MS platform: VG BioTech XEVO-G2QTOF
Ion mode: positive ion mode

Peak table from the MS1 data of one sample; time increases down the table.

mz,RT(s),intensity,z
111.020,242,2.4e2,-
606.266,242,7.1e2,-
147.118,242,2.1e2,-
610.314,242,1.6e2,-
339.108,244,6.9e2,-
173.132,244,6.8e2,-
304.049,244,5.2e2,-
610.295,244,3.6e2,-
151.112,244,3.1e2,-
195.065,244,2.8e2,-
572.262,244,2.8e2,-
165.128,244,1.9e2,-
85.028,244,1.5e2,-
475.228,244,1.5e2,-
583.214,245,6.6e2,-
329.247,245,5.5e2,-
137.095,245,5.4e2,-
505.260,245,5.1e2,-
151.075,245,2.5e2,-
857.348,245,2.4e2,-
735.314,245,2.2e2,-
491.297,245,1.9e2,-
123.114,245,1.6e2,-
253.141,247,6.9e2,-
441.296,247,6.9e2,-
642.290,247,5.9e2,-
756.359,247,4.6e2,-
551.238,247,4.2e2,-
434.267,247,2.9e2,-
289.158,247,2.4e2,-
182.984,247,1.8e2,-
178.055,248,3.3e2,-
445.172,248,2.6e2,-
169.978,248,1.8e2,-
233.120,248,1.7e2,-
476.196,249,6.9e2,-
158.960,249,5.4e2,-
607.288,249,5.1e2,-
197.118,249,3.6e2,-
487.268,249,3.6e2,-
205.120,249,3.3e2,-
158.003,249,2.6e2,-
584.212,249,1.8e2,-
714.291,249,1.6e2,-
221.151,249,1.6e2,-
665.222,250,1.8e2,-
714.258,250,1.4e2,-
598.166,252,5.6e2,-
522.211,252,3.7e2,-
255.170,252,2.5e2,-
551.200,252,2.4e2,-
483.230,252,2.2e2,-
501.228,252,1.5e2,-
265.157,254,4.9e2,-
541.358,254,2.9e2,-
1166.437,255,7.0e2,-
301.178,255,6.6e2,-
309.223,255,5.7e2,-
1204.448,255,5.1e2,-
125.058,255,3.0e2,-
1185.432,255,2.8e2,-
417.159,255,1.4e2,-
1170.399,256,2.8e2,-
119.085,256,2.6e2,-
628.266,256,2.2e2,-
594.297,258,4.8e2,-
729.303,258,2.6e2,-
109.100,258,2.4e2,-
455.187,258,2.2e2,-
237.148,258,1.6e2,-
389.126,258,1.5e2,-
401.161,260,5.2e2,-
471.266,260,3.0e2,-
1169.410,260,2.8e2,-
207.064,260,2.6e2,-
141.089,260,2.0e2,-
219.173,260,1.8e2,-
453.260,261,4.9e2,-
447.218,261,2.1e2,-
161.133,261,2.0e2,-
125.095,261,1.8e2,-
340.113,261,1.7e2,-
417.151,261,1.3e2,-
330.132,262,4.8e2,-
151.075,262,3.1e2,-
611.168,262,3.0e2,-
487.166,262,2.5e2,-
586.241,262,2.2e2,-
179.140,262,1.6e2,-
287.237,263,6.6e2,-
449.111,263,4.2e2,-
223.136,263,2.4e2,-
474.212,263,1.7e2,-
457.201,264,7.3e2,-
325.113,264,5.3e2,-
285.184,264,4.6e2,-
375.238,264,3.2e2,-
469.267,264,2.5e2,-
451.246,264,2.4e2,-
964.261,264,1.7e2,-
